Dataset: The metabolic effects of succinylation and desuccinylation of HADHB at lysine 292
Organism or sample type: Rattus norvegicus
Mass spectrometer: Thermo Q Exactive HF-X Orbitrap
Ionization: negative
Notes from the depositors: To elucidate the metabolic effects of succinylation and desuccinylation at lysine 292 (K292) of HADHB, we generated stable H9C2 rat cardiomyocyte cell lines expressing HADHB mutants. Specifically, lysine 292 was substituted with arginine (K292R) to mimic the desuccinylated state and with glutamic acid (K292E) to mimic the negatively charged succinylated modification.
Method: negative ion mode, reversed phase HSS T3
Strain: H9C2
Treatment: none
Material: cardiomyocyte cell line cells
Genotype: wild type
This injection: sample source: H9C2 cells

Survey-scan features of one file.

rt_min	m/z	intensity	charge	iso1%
5.36	245.0788	2.2e6	-	-
5.36	326.1410	2.1e6	-	-
5.36	246.1488	7.0e5	-	-
5.36	247.0972	6.5e5	-	-
5.36	342.1138	6.3e5	-	-
5.36	119.0853	6.0e5	-	-
5.36	85.0031	5.8e5	-	-
5.36	257.8189	5.6e5	-	-
5.36	194.9877	5.3e5	-	-
5.36	302.0955	5.1e5	-	-
5.36	191.1066	4.9e5	-	-
5.36	108.9008	4.9e5	-	-
5.36	157.0128	4.7e5	-	-
5.37	207.1378	6.5e6	1	16
5.37	235.1441	2.8e6	1	19
5.37	239.1286	2.5e6	-	-
5.37	218.9614	9.1e5	-	-
5.37	160.9553	6.6e5	-	-
5.37	501.2801	5.3e5	-	-
5.37	311.1801	5.0e5	-	-
5.38	291.1221	5.8e6	1	16
5.38	304.1550	3.8e6	-	-
5.38	423.2645	2.3e6	1	24
5.38	488.2440	2.1e6	1	22
5.38	251.0940	1.4e6	-	-
5.38	179.0699	1.2e6	-	-
5.38	459.2426	1.0e6	1	37
5.38	217.1804	9.6e5	-	-
5.38	215.1069	9.4e5	-	-
5.38	297.1704	8.2e5	-	-
5.38	232.1339	8.1e5	-	-
5.38	217.1431	7.7e5	-	-
5.38	195.1382	6.9e5	-	-
5.38	280.1134	6.8e5	-	-
5.38	112.0392	6.3e5	-	-
5.38	233.1172	5.2e5	-	-
5.38	213.1850	5.0e5	-	-
5.38	189.1127	4.9e5	-	-
5.38	764.5307	4.9e5	-	-
5.40	257.1385	7.4e5	-	-
5.41	556.2160	6.2e6	1	32
5.41	338.0478	4.2e6	-	-
5.41	272.0887	2.8e6	-	-
5.41	298.9932	2.5e6	-	-
5.41	209.0663	7.6e5	-	-
5.41	110.9745	4.8e5	-	-
5.42	285.1263	2.4e6	1	22
5.42	179.1071	7.8e5	-	-
5.43	269.1391	2.8e6	-	-
5.43	431.2276	1.4e6	-	-
5.43	225.0241	1.2e6	-	-
5.43	277.1444	1.1e6	-	-
5.43	163.1116	6.4e5	-	-
5.43	187.0604	4.6e5	-	-
5.45	135.0804	4.6e6	-	-
5.45	320.1854	2.0e6	-	-
5.45	330.1733	5.7e5	-	-
5.46	209.0843	1.8e6	-	-
5.46	489.2129	6.1e5	-	-
5.47	447.2793	5.6e6	1	39
5.47	509.2846	2.6e6	1	50
5.47	471.3253	2.5e6	1	35
5.47	443.1692	1.8e6	-	-
5.47	172.0788	8.0e5	-	-
5.47	469.2638	7.9e5	-	-
5.47	212.9270	6.6e5	-	-
5.47	202.1072	5.8e5	-	-
5.47	242.1604	4.6e5	-	-
5.48	209.1175	4.1e6	1	13
5.48	324.2179	1.1e6	-	-
5.48	234.1120	1.0e6	-	-
5.48	180.0296	9.8e5	-	-
5.48	410.2993	7.9e5	-	-
5.48	494.3112	6.8e5	-	-
5.48	233.1401	5.4e5	-	-
5.50	173.1170	5.7e6	1	10
5.50	143.0489	2.2e6	-	-
5.50	590.2005	1.8e6	-	-
5.50	533.1658	1.8e6	1	45
5.50	602.3118	1.6e6	1	35
5.50	687.5383	7.7e5	-	-
5.50	457.2479	6.9e5	-	-
5.50	115.0582	5.7e5	-	-
5.51	263.1284	5.5e6	1	17
5.51	234.9756	4.5e6	1	6
5.51	600.3180	7.8e5	-	-
5.51	219.1385	7.3e5	-	-
5.51	111.0075	7.2e5	-	-
5.51	359.1657	6.2e5	-	-
5.52	249.1129	3.5e6	-	-
5.52	818.5967	2.3e6	-	-
5.52	165.0910	1.8e6	-	-
5.52	211.0964	1.2e6	-	-
5.52	167.1064	9.3e5	-	-
5.52	152.0014	6.0e5	-	-
5.52	375.1835	5.0e5	-	-
5.52	188.1365	5.0e5	-	-
5.53	256.1911	3.2e6	-	-
5.53	155.1065	2.9e6	-	-
5.53	352.2255	1.8e6	-	-
